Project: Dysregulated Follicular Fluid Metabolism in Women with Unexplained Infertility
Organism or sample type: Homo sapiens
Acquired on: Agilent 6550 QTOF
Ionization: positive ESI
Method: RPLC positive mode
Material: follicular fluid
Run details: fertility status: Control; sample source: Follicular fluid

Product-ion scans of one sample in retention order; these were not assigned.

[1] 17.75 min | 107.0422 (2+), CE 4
# high (over 20%)
109.0739 / 109.1000 / 111.0436

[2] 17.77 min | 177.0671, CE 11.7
# high (over 20%)
101.0163 / 119.0259 / 121.0213
# mid (5 to 20%)
103.0114 / 114.9823
# low (up to 5%)
102.0109 / 120.0295 / 158.0556 / 160.0511

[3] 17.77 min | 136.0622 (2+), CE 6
# high (over 20%)
101.0162 / 119.0256 / 136.0589
# mid (5 to 20%)
102.0341 / 107.0496 / 117.0655 / 119.0470 / 138.0631
# low (up to 5%)
109.0476 / 110.0658 / 137.9950

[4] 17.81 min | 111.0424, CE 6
# high (over 20%)
111.0421
# mid (5 to 20%)
111.0772

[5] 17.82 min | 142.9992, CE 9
# high (over 20%)
100.9559 / 101.0129 / 114.9694 / 124.9655 / 127.0333 / 127.0509 / 128.0585 / 142.9967
# mid (5 to 20%)
127.0981 / 128.9659

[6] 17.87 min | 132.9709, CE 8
# high (over 20%)
101.0161 / 103.0297 / 105.9509 / 107.0836 / 114.9806 / 116.9931
# mid (5 to 20%)
105.0701 / 113.9581
# low (up to 5%)
105.0322

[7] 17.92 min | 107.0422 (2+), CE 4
# high (over 20%)
109.0744 / 109.1000

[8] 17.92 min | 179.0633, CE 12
# high (over 20%)
121.0223
# mid (5 to 20%)
102.0099 / 103.0118 / 104.0063 / 123.0172 / 179.0644
# low (up to 5%)
104.9532 / 122.0231 / 122.8703 / 130.0246 / 137.0706 / 139.0306 / 161.0396 / 162.0485

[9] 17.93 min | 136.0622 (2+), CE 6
# high (over 20%)
107.0419 / 119.0317 / 136.0590
# mid (5 to 20%)
101.0162 / 118.9871 / 120.0757
# low (up to 5%)
108.4644 / 117.0647 / 118.0301 / 121.0207 / 138.0508

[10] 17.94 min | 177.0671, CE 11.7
# high (over 20%)
101.0168 / 119.0260 / 121.0220
# mid (5 to 20%)
114.9818 / 118.9900
# low (up to 5%)
103.0109 / 109.0604 / 117.9914 / 120.0236 / 129.0609 / 131.0506 / 149.0689 / 158.9697 / 159.0400 / 160.0518 / 161.0220

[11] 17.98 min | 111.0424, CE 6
# high (over 20%)
111.0423
# low (up to 5%)
107.0109

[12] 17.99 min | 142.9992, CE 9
# high (over 20%)
100.9546 / 103.9535 / 110.9526 / 111.0426 / 111.0795 / 114.0515 / 127.0232 / 128.0460 / 131.9567
# mid (5 to 20%)
124.9666

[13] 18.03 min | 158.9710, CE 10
# high (over 20%)
102.0119 / 114.9827 / 118.9880 / 119.0262 / 120.0227 / 142.0433
# mid (5 to 20%)
100.9320 / 101.0271 / 101.0612 / 101.9820 / 112.9674 / 116.0685 / 116.9930 / 118.8955 / 122.9472 / 128.0185 / 131.1160 / 143.0007

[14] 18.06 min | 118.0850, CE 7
# high (over 20%)
118.0845
# low (up to 5%)
101.0161

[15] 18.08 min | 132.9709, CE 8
# high (over 20%)
103.9533 / 115.9823
# mid (5 to 20%)
114.9710

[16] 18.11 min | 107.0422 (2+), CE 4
# high (over 20%)
107.0471 / 107.0578 / 108.0402 / 108.0554 / 108.0760
# mid (5 to 20%)
106.1481

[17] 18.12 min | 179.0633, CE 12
# high (over 20%)
121.0217
# mid (5 to 20%)
103.0116
# low (up to 5%)
104.0062 / 119.9890 / 120.0217 / 123.0168 / 138.9608 / 143.0246 / 143.0385 / 162.0470 / 179.0650

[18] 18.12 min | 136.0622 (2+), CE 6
# high (over 20%)
107.0470 / 107.5425 / 117.0086 / 118.9906 / 119.0262 / 133.0275 / 136.0604 / 138.0575 / 138.1337
# mid (5 to 20%)
101.0165 / 107.0578 / 109.0471 / 118.9183 / 122.0683
# low (up to 5%)
117.0345

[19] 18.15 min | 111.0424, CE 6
# high (over 20%)
111.0427
# mid (5 to 20%)
111.0801
# low (up to 5%)
110.0587

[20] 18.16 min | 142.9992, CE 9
# high (over 20%)
100.0210 / 109.0434 / 111.0770 / 114.0659 / 114.9802 / 124.0413 / 126.0172 / 127.0214

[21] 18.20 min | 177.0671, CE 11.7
# high (over 20%)
101.0157 / 119.0261 / 121.0215
# mid (5 to 20%)
102.0107 / 118.9897 / 120.0233
# low (up to 5%)
103.0113 / 114.9831 / 116.9743 / 116.9931 / 117.9915 / 118.0616 / 119.0053 / 119.0486 / 119.9902 / 120.9206 / 131.0468 / 139.0339

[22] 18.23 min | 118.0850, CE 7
# high (over 20%)
118.0845
# low (up to 5%)
116.9931 / 117.0203 / 118.0616

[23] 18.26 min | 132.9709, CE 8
# high (over 20%)
105.0673 / 107.0436 / 107.0837 / 113.9623 / 114.9799 / 117.9439
# mid (5 to 20%)
115.0051

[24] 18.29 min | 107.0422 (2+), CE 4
# high (over 20%)
109.0529 / 109.0810

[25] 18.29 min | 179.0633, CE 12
# high (over 20%)
121.0219
# mid (5 to 20%)
103.0125 / 123.0169 / 138.9614 / 161.0493 / 162.0454 / 179.0653
# low (up to 5%)
102.0092 / 104.0062 / 111.0041 / 114.9458 / 119.9844 / 120.0249 / 122.0220 / 129.0221 / 137.0695 / 161.0363

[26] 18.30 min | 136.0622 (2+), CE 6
# high (over 20%)
107.0424 / 119.0313 / 136.0588
# mid (5 to 20%)
101.0161 / 107.0831 / 109.0759 / 116.9937 / 117.0270 / 118.9145 / 121.0239 / 133.0275 / 138.0593

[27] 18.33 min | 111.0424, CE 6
# high (over 20%)
111.0424
# mid (5 to 20%)
111.0782

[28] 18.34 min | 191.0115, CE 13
# high (over 20%)
100.0351 / 113.9732 / 132.9700 / 133.9850 / 134.9676 / 144.0646 / 148.9425 / 149.9421 / 150.9384
# mid (5 to 20%)
116.0612 / 116.9934 / 131.9290 / 131.9475 / 133.9236 / 133.9652 / 134.0743 / 146.0442 / 175.0604

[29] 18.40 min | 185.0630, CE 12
# high (over 20%)
127.0215
# mid (5 to 20%)
128.0220 / 129.0210
# low (up to 5%)
107.0411 / 109.1032 / 110.0065 / 111.0436 / 114.0510 / 126.0910 / 131.0469 / 141.9547 / 142.0453 / 142.9965 / 157.0653

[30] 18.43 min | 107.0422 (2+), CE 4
# high (over 20%)
107.0716 / 108.0424 / 108.0769
# mid (5 to 20%)
106.0226

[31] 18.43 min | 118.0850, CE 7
# high (over 20%)
118.0845
# low (up to 5%)
117.0199

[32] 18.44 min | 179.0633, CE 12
# high (over 20%)
121.0219
# mid (5 to 20%)
103.0124 / 104.0136 / 120.0301 / 122.0254
# low (up to 5%)
102.0187 / 106.9858 / 114.0341 / 119.9840 / 120.9473 / 123.0211 / 132.0996 / 143.0464 / 161.0550 / 162.0479 / 179.0658

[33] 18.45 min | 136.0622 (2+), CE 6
# high (over 20%)
107.0418 / 118.0275 / 136.0585
# mid (5 to 20%)
101.0162 / 107.5376 / 108.0474 / 116.9858 / 117.0482 / 119.0271 / 138.0263 / 139.0552

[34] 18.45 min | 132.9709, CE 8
# high (over 20%)
111.0436 / 113.9487 / 114.0847 / 114.9794
# mid (5 to 20%)
104.9994 / 107.0609

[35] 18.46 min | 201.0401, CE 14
# high (over 20%)
114.9823 / 142.9987
# mid (5 to 20%)
102.0901 / 108.0440 / 109.0979 / 113.9634 / 115.9857 / 122.9779 / 127.0195 / 129.0211 / 140.9881 / 141.0369 / 144.0453 / 158.9712 / 159.1134 / 162.0495 / 165.0107 / 173.0474

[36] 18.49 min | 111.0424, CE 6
# high (over 20%)
111.0426
# low (up to 5%)
111.0793

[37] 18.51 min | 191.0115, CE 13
# high (over 20%)
131.9279 / 132.9705 / 146.0250 / 148.9423
# mid (5 to 20%)
101.0406 / 108.9327 / 109.0623 / 115.0163 / 116.9932 / 119.0824 / 130.9633 / 132.8990 / 133.9839 / 135.0356 / 149.9450 / 150.9403 / 156.9532 / 161.0569

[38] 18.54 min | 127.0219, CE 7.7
# high (over 20%)
101.0243 / 109.0344 / 124.9673 / 127.0221
# mid (5 to 20%)
111.9594

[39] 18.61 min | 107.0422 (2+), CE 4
# high (over 20%)
109.0674 / 110.0553

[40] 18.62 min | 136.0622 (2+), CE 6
# high (over 20%)
107.0419 / 118.9829 / 119.0057 / 119.0274 / 136.0591 / 138.0550
# mid (5 to 20%)
101.0161 / 109.0271
# low (up to 5%)
107.0867 / 138.0836

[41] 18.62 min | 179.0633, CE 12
# high (over 20%)
121.0217
# mid (5 to 20%)
102.0099 / 103.0122 / 122.0240
# low (up to 5%)
104.0067 / 119.9789 / 119.9922 / 120.0304 / 137.0665 / 141.0473 / 143.0386 / 161.0402 / 161.0535 / 162.0467

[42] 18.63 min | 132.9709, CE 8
# high (over 20%)
107.0347 / 107.0578 / 108.0402 / 130.0993 / 132.9687
# mid (5 to 20%)
117.9972

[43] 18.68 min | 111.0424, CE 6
# high (over 20%)
111.0419
# mid (5 to 20%)
111.0776

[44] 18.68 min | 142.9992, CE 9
# high (over 20%)
100.0402 / 123.9455 / 123.9590 / 141.0376 / 143.0008
# mid (5 to 20%)
114.0696

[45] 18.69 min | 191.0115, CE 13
# high (over 20%)
132.9706
# mid (5 to 20%)
100.0212 / 101.0149 / 103.0311 / 113.9620 / 115.0015 / 116.0270 / 128.0153 / 130.9783 / 131.9288 / 132.8980 / 133.0223 / 133.9675 / 148.9426 / 150.9373 / 162.0505 / 174.0351
# low (up to 5%)
104.0204

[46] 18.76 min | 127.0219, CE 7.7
# high (over 20%)
100.0737 / 110.0085 / 127.0221
# mid (5 to 20%)
109.0271 / 110.0413

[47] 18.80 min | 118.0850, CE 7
# high (over 20%)
118.0844
# low (up to 5%)
101.0231

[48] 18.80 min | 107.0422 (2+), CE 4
# high (over 20%)
109.0489 / 109.0998 / 169.9566

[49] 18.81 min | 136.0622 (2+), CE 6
# high (over 20%)
119.0333 / 119.0477 / 136.0583
# mid (5 to 20%)
117.0444 / 138.0510 / 139.0505
# low (up to 5%)
122.5073 / 140.7355

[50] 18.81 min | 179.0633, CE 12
# high (over 20%)
121.0221
# mid (5 to 20%)
103.0118
# low (up to 5%)
101.0169 / 104.0061 / 109.1001 / 119.0247 / 119.9861 / 120.0206 / 122.0181 / 123.0171 / 161.0461 / 162.0479 / 179.0634

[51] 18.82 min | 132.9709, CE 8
# high (over 20%)
103.0317 / 103.9554 / 116.9931 / 117.0459

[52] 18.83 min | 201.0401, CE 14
# high (over 20%)
114.9834 / 142.0492 / 142.9978 / 143.0412
# mid (5 to 20%)
106.0297 / 115.9847 / 127.0235 / 128.0460 / 140.9759 / 141.9790 / 143.9953 / 146.0275 / 161.0093 / 168.0128 / 181.9846 / 182.0595 / 182.9812 / 188.9984

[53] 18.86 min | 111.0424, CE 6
# high (over 20%)
111.0424
# mid (5 to 20%)
111.0776
# low (up to 5%)
110.0587

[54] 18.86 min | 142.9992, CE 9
# high (over 20%)
100.0733 / 125.0571

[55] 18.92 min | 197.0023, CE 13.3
# high (over 20%)
120.9513 / 138.9616 / 138.9877 / 140.9554 / 161.0941
# mid (5 to 20%)
100.0352 / 108.9735 / 109.0372 / 110.9549 / 121.0392 / 139.9605 / 140.0529 / 141.0497 / 142.0416 / 154.0462 / 155.0831 / 178.9903 / 197.0009

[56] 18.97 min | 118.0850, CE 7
# high (over 20%)
118.0847
# low (up to 5%)
101.0161 / 110.0002

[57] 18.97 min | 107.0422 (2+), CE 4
# high (over 20%)
107.0586 / 107.0833 / 108.0403 / 108.0791
# low (up to 5%)
107.1041

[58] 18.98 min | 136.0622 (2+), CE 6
# high (over 20%)
107.0421 / 136.0585
# mid (5 to 20%)
100.9532 / 109.1004 / 118.9834 / 119.0302 / 120.0385 / 139.0592
# low (up to 5%)
107.3175 / 107.3535 / 109.0635 / 117.0494

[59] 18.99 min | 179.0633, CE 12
# high (over 20%)
121.0218
# mid (5 to 20%)
162.0475 / 179.0632
# low (up to 5%)
103.0121 / 104.0067 / 120.0297 / 120.9814 / 122.0267 / 123.0168 / 138.0718 / 161.0358 / 161.0514

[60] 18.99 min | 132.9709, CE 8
# high (over 20%)
107.0579 / 132.9685
# mid (5 to 20%)
104.9995
